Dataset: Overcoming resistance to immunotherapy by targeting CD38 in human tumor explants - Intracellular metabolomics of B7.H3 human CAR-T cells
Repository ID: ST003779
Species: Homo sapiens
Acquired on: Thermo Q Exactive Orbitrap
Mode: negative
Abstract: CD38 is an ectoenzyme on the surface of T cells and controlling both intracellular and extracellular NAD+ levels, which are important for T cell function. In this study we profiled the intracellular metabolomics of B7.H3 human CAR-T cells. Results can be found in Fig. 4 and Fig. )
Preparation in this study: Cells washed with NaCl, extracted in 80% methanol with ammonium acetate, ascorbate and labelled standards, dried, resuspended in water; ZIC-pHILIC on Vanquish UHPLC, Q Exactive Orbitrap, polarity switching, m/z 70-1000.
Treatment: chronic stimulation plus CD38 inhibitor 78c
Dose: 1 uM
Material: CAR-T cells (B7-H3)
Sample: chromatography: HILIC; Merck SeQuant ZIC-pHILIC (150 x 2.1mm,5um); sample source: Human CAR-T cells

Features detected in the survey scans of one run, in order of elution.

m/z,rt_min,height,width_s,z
171.067,2.05,9.2e5,5,-
133.052,2.05,8.4e5,5,-
118.041,2.05,7.2e5,5,-
157.052,2.05,6.9e5,5,-
159.067,2.05,6.6e5,5,-
189.078,2.05,6.3e5,5,-
187.062,2.05,5.8e5,5,-
119.025,2.05,5.6e5,5,-
186.078,2.05,5.5e5,6,-
147.067,2.05,5.5e5,5,-
160.051,2.05,5.5e5,5,-
202.073,2.05,5.4e5,8,-
162.067,2.05,5.4e5,7,-
130.041,2.05,5.3e5,5,-
249.087,2.05,5.3e5,9,1
150.067,2.05,5.1e5,5,-
137.035,2.05,4.9e5,5,-
164.046,2.05,4.7e5,6,-
161.047,2.05,4.6e5,5,-
149.046,2.05,4.6e5,5,-
198.078,2.05,4.5e5,5,-
166.062,2.05,4.4e5,7,-
108.020,2.05,4.3e5,5,-
214.073,2.05,4.2e5,6,-
191.057,2.05,4.1e5,7,-
150.030,2.05,4.0e5,5,-
201.077,2.05,3.8e5,5,-
146.036,2.05,3.7e5,5,-
123.020,2.05,3.6e5,6,-
172.062,2.05,3.5e5,5,-
125.035,2.05,3.2e5,7,-
133.040,2.05,3.0e5,7,-
203.057,2.05,2.8e5,7,-
403.020,2.05,2.5e5,8,-
175.087,2.05,2.2e5,9,-
173.118,2.05,1.8e5,9,-
307.112,2.09,3.9e5,9,-
219.077,2.11,8.2e5,10,-
317.041,2.11,5.3e5,7,-
141.092,2.11,4.0e5,9,-
265.082,2.11,3.0e5,13,-
341.280,2.11,2.3e5,10,-
448.306,2.11,2.0e5,10,-
225.007,2.11,1.7e5,8,-
272.882,2.11,1.7e5,24,-
280.902,2.11,1.4e5,24,-
380.905,2.11,1.4e5,21,-
213.022,2.12,1.0e6,6,-
189.066,2.12,5.5e5,7,-
290.077,2.12,2.0e5,7,-
185.118,2.12,2.0e5,19,-
320.895,2.12,1.9e5,27,-
357.166,2.12,1.7e5,6,-
187.007,2.14,6.3e5,8,-
209.009,2.14,2.4e5,13,-
285.062,2.14,2.1e5,6,-
180.030,2.14,2.0e5,12,-
247.119,2.14,1.8e5,6,-
289.046,2.14,1.7e5,6,-
159.084,2.14,1.6e5,5,-
249.160,2.14,1.5e5,7,-
241.072,2.14,1.4e5,13,-
171.102,2.16,8.3e5,12,1
301.130,2.16,5.8e5,7,-
257.056,2.16,1.8e5,20,-
419.120,2.16,1.5e5,5,-
453.105,2.16,1.4e5,5,-
257.103,2.16,1.4e5,6,-
477.117,2.18,1.2e6,3,1
301.120,2.18,7.0e5,6,-
245.104,2.18,7.0e5,9,-
255.088,2.18,5.7e5,6,-
246.088,2.18,5.7e5,6,-
154.022,2.18,4.9e5,12,-
221.154,2.18,4.2e5,8,-
403.126,2.18,4.1e5,8,-
258.119,2.18,3.6e5,5,-
261.099,2.18,3.4e5,5,-
127.076,2.18,3.4e5,6,-
207.077,2.18,3.4e5,12,-
258.088,2.18,3.2e5,8,-
263.067,2.18,3.2e5,13,-
111.045,2.18,2.9e5,8,-
322.056,2.18,2.9e5,13,-
309.101,2.18,2.8e5,7,-
217.061,2.18,1.4e5,19,-
210.078,2.20,1.3e6,6,-
185.083,2.20,1.2e6,5,-
82.041,2.20,1.2e6,5,-
124.051,2.20,1.2e6,5,-
190.073,2.20,1.2e6,6,-
178.062,2.20,1.1e6,5,-
174.067,2.20,1.1e6,5,-
212.094,2.20,1.1e6,6,-
183.067,2.20,1.1e6,6,-
164.046,2.20,1.1e6,6,-
191.057,2.20,1.1e6,6,-
255.099,2.20,1.1e6,6,-
91.030,2.20,1.1e6,5,-
237.088,2.20,1.1e6,7,-
196.062,2.20,1.0e6,6,-
105.045,2.20,1.0e6,7,-
241.084,2.20,1.0e6,5,-
95.025,2.20,1.0e6,6,-
205.073,2.20,1.0e6,6,-
191.093,2.20,1.0e6,6,-
158.047,2.20,9.9e5,6,-
203.093,2.20,9.9e5,6,-
138.067,2.20,9.8e5,6,-
146.036,2.20,9.8e5,5,-
133.040,2.20,9.4e5,8,-
204.088,2.20,9.2e5,6,-
188.057,2.20,9.1e5,6,-
244.083,2.20,9.0e5,6,-
154.947,2.20,9.0e5,5,-
152.046,2.20,9.0e5,6,-
230.104,2.20,9.0e5,6,-
226.073,2.20,8.5e5,6,-
200.057,2.20,8.5e5,5,-
232.083,2.20,8.2e5,6,-
193.073,2.20,8.2e5,6,-
174.078,2.20,8.2e5,6,-
213.089,2.20,8.1e5,6,-
211.073,2.20,8.1e5,5,-
176.082,2.20,8.1e5,5,-
150.030,2.20,8.1e5,5,-
246.099,2.20,8.0e5,3,-
253.083,2.20,7.9e5,6,-
215.104,2.20,7.8e5,3,-
243.099,2.20,7.7e5,6,-
219.088,2.20,7.7e5,6,-
158.036,2.20,7.5e5,6,-
125.035,2.20,7.5e5,6,-
242.104,2.20,7.5e5,6,-
182.046,2.20,7.5e5,17,-
215.093,2.20,7.5e5,5,-
199.062,2.20,7.4e5,7,-
90.009,2.20,7.2e5,6,-
239.104,2.20,7.1e5,6,-
223.073,2.20,7.0e5,5,-
282.110,2.20,7.0e5,3,-
151.062,2.20,6.9e5,6,-
217.072,2.20,6.9e5,6,-
139.051,2.20,6.8e5,7,-
158.072,2.20,6.8e5,3,-
203.057,2.20,6.8e5,6,-
257.115,2.20,6.8e5,3,-
164.083,2.20,6.7e5,6,-
176.046,2.20,6.7e5,5,-
154.062,2.20,6.7e5,3,-
204.077,2.20,6.7e5,6,-
108.056,2.20,6.7e5,6,-
83.025,2.20,6.6e5,34,-
147.031,2.20,6.5e5,6,-
218.068,2.20,6.5e5,6,-
134.072,2.20,6.5e5,7,-
201.089,2.20,6.5e5,6,-
123.020,2.20,6.3e5,5,-
229.084,2.20,6.3e5,6,-
240.088,2.20,6.2e5,6,-
110.036,2.20,6.2e5,6,-
230.068,2.20,6.2e5,6,-
172.051,2.20,6.1e5,9,-
120.020,2.20,6.1e5,5,-
155.036,2.20,6.1e5,6,-
81.046,2.20,6.1e5,7,-
92.025,2.20,6.0e5,5,-
207.088,2.20,6.0e5,6,-
218.104,2.20,6.0e5,5,-
177.041,2.20,6.0e5,5,-
269.115,2.20,6.0e5,6,-
292.891,2.20,6.0e5,10,-
97.040,2.20,5.9e5,5,-
159.031,2.20,5.9e5,6,-
251.104,2.20,5.9e5,6,-
161.083,2.20,5.9e5,6,-
140.046,2.20,5.9e5,9,-
111.020,2.20,5.8e5,6,-
370.868,2.20,5.7e5,12,-
192.089,2.20,5.6e5,3,-
274.083,2.20,5.6e5,8,-
199.073,2.20,5.6e5,6,-
214.109,2.20,5.5e5,3,-
224.094,2.20,5.5e5,3,-
117.020,2.20,5.4e5,7,-
253.120,2.20,5.4e5,3,-
217.084,2.20,5.4e5,5,-
190.062,2.20,5.4e5,5,-
252.099,2.20,5.4e5,3,-
162.031,2.20,5.3e5,6,-
267.062,2.20,5.2e5,6,-
175.024,2.20,5.2e5,9,-
220.084,2.20,5.1e5,3,-
185.046,2.20,5.1e5,6,-
180.077,2.20,5.1e5,5,-
127.051,2.20,5.1e5,6,-
294.110,2.20,5.0e5,5,-
212.057,2.20,5.0e5,3,-
321.072,2.20,4.9e5,8,-
116.025,2.20,4.9e5,5,-
135.031,2.20,4.9e5,8,-
185.027,2.20,4.9e5,13,-
310.901,2.20,4.8e5,10,-
259.094,2.20,4.8e5,6,-
268.094,2.20,4.8e5,5,-
227.104,2.20,4.7e5,3,-
143.036,2.20,4.7e5,9,-
277.082,2.20,4.7e5,8,-
162.078,2.20,4.7e5,3,-
264.099,2.20,4.6e5,5,-
93.009,2.20,4.6e5,6,-
215.057,2.20,4.6e5,6,-
276.099,2.20,4.5e5,6,-
137.072,2.20,4.5e5,6,-
213.078,2.20,4.4e5,5,-
283.094,2.20,4.4e5,5,-
192.077,2.20,4.4e5,6,-
178.073,2.20,4.4e5,7,-
197.082,2.20,4.3e5,8,-
188.094,2.20,4.3e5,6,-
169.051,2.20,4.3e5,7,-
164.059,2.20,4.2e5,6,-
176.057,2.20,4.1e5,6,-
318.073,2.20,4.1e5,6,-
231.088,2.20,4.1e5,6,-
138.031,2.20,4.0e5,6,-
188.082,2.20,4.0e5,5,-
352.108,2.20,3.9e5,3,-
256.094,2.20,3.9e5,5,-
331.141,2.20,3.9e5,10,-
197.056,2.20,3.9e5,6,-
356.102,2.20,3.8e5,5,-
113.035,2.20,3.8e5,8,-
194.939,2.20,3.8e5,6,-
112.040,2.20,3.6e5,20,-
320.089,2.20,3.4e5,6,-
280.094,2.20,3.4e5,7,-
229.072,2.20,3.4e5,7,-
279.099,2.20,3.3e5,5,-
235.035,2.20,3.3e5,17,-
135.020,2.20,3.2e5,6,-
218.093,2.20,3.1e5,6,-
135.049,2.20,3.1e5,12,-
262.083,2.20,3.0e5,6,-
181.052,2.20,3.0e5,6,-
111.056,2.20,3.0e5,8,-
82.030,2.20,2.9e5,5,-
242.068,2.20,2.9e5,7,-
183.102,2.20,2.9e5,7,-
250.084,2.20,2.8e5,7,-
188.046,2.20,2.8e5,7,-
292.094,2.20,2.8e5,7,-
114.019,2.20,2.7e5,6,-
295.094,2.20,2.7e5,6,-
155.046,2.20,2.7e5,8,-
235.072,2.20,2.6e5,9,-
248.103,2.20,2.6e5,7,-
187.097,2.20,2.6e5,14,-
227.093,2.20,2.6e5,6,-
144.020,2.20,2.6e5,6,-
110.024,2.20,2.6e5,8,-
208.072,2.20,2.6e5,6,-
232.072,2.20,2.5e5,10,-
174.042,2.20,2.5e5,6,-
99.020,2.20,2.5e5,8,-
173.957,2.20,2.3e5,14,-
177.067,2.20,2.3e5,14,-
228.052,2.20,2.3e5,6,-
247.072,2.20,2.3e5,12,-
259.083,2.20,2.3e5,8,-
241.144,2.20,2.2e5,10,-
238.109,2.20,2.2e5,7,-
206.046,2.20,2.1e5,8,-
208.062,2.20,2.1e5,7,-
349.152,2.20,2.0e5,7,-
124.040,2.20,2.0e5,14,-
221.125,2.20,2.0e5,7,-
201.041,2.20,1.9e5,6,-
96.960,2.20,1.9e5,10,-
347.136,2.20,1.9e5,9,-
234.088,2.20,1.8e5,14,-
339.083,2.22,4.8e5,21,-
561.147,2.22,2.5e5,9,-
153.016,2.24,3.5e5,10,-
493.112,2.24,3.1e5,14,-
106.017,2.24,2.0e5,23,-
271.045,2.24,2.0e5,9,-
166.957,2.24,1.9e5,9,-
94.030,2.24,1.4e5,23,-
224.056,2.24,1.4e5,17,-
391.081,2.28,1.2e6,9,1
259.033,2.28,8.7e5,25,-
207.012,2.28,7.6e5,14,-
319.057,2.30,1.4e5,26,-
199.024,2.32,5.2e5,16,-
129.055,2.34,4.4e5,25,-
419.002,2.34,2.9e5,23,-
269.015,2.34,1.5e5,20,-
215.001,2.34,1.5e5,8,-
136.053,2.36,5.2e5,15,-
135.061,2.38,6.1e5,25,-
145.014,2.38,4.8e5,15,-
254.049,2.38,3.7e5,21,-
508.103,2.38,1.7e5,16,-
352.971,2.38,1.5e5,20,-
115.003,2.39,3.0e5,22,-
99.009,2.39,1.6e5,24,-
151.057,2.39,1.4e5,17,-
135.051,2.41,5.9e5,14,-
194.057,2.41,1.5e5,15,-
313.056,2.41,1.5e5,13,-
213.963,2.43,4.5e5,12,-
507.099,2.45,6.0e5,19,-
347.017,2.45,3.3e5,23,-
497.091,2.45,2.9e5,20,-
336.976,2.45,2.6e5,24,-
275.067,2.45,2.2e5,23,-
135.013,2.45,1.6e5,13,-
136.027,2.45,1.5e5,24,-
134.048,2.45,1.4e5,22,-
167.046,2.47,8.2e5,28,1
152.035,2.47,4.0e5,19,-
135.098,2.47,1.7e5,17,-
476.113,2.49,8.8e5,23,-
162.894,2.49,6.7e5,12,-
136.053,2.49,5.0e5,9,-
135.052,2.49,4.5e5,8,-
229.022,2.49,4.1e5,25,-
172.991,2.49,3.7e5,8,-
164.891,2.49,2.1e5,10,-
149.001,2.51,1.1e6,10,-
160.897,2.51,5.9e5,12,-
120.901,2.51,4.8e5,10,-
143.035,2.51,2.6e5,13,-
151.040,2.51,1.8e5,22,-
143.071,2.51,1.7e5,54,-
167.082,2.51,1.5e5,14,-
179.011,2.51,1.5e5,9,-
135.051,2.53,4.8e5,16,-
113.024,2.53,2.6e5,15,-
129.019,2.55,8.1e5,8,-
138.019,2.55,1.8e5,33,-
232.924,2.57,8.0e5,5,-
74.991,2.61,3.0e5,10,-
411.016,2.61,2.4e5,34,-
92.021,2.61,2.3e5,13,-
169.014,2.63,2.3e5,15,-
197.009,2.65,2.6e5,16,-
239.019,2.67,5.2e5,15,1
225.040,2.67,2.8e5,35,-
194.905,2.69,4.9e5,103,-
338.099,2.69,1.8e5,61,-
232.924,2.71,4.5e5,5,-
83.014,2.71,4.2e5,9,-
336.898,2.71,2.1e5,100,-
292.093,2.71,1.5e5,22,-
169.061,2.71,1.4e5,21,-
204.051,2.72,6.7e5,20,-
192.066,2.76,3.2e5,29,-
371.059,2.76,2.9e5,16,1
154.998,2.78,7.9e5,12,1
295.093,2.78,2.4e5,22,-
259.072,2.80,3.4e5,26,-
323.088,2.80,2.2e5,23,-
301.056,2.80,1.9e5,21,-
84.009,2.82,9.3e5,22,-
217.035,2.82,4.3e5,16,-
233.056,2.82,1.5e5,29,-
102.019,2.82,1.4e5,15,-
380.905,2.84,1.4e5,94,-
179.046,2.88,9.5e5,61,-
105.019,2.88,6.4e5,12,-
223.035,2.88,2.6e5,20,-
128.035,2.90,1.1e6,10,1
194.045,2.90,1.8e5,20,-
145.052,2.94,1.3e6,5,-
148.051,2.94,1.2e6,5,-
101.061,2.94,1.2e6,21,1
232.924,2.94,1.2e6,5,-
121.052,2.94,1.2e6,5,-
122.036,2.94,1.1e6,5,-
163.062,2.94,1.1e6,5,-
131.036,2.94,1.0e6,5,-
136.051,2.94,9.3e5,5,-
175.062,2.94,8.2e5,5,-
153.067,2.94,8.1e5,29,-
171.067,2.94,8.0e5,5,-
134.036,2.94,7.9e5,5,-
133.052,2.94,7.2e5,5,-
159.067,2.94,6.9e5,5,-
98.025,2.94,6.3e5,12,-
157.052,2.94,5.5e5,5,-
189.078,2.94,5.4e5,6,-
118.041,2.94,5.2e5,5,-
202.073,2.94,4.8e5,7,-
150.067,2.94,4.8e5,5,-
162.067,2.94,4.8e5,5,-
108.020,2.94,4.8e5,5,-
160.051,2.94,4.7e5,5,-
161.046,2.94,4.7e5,5,-
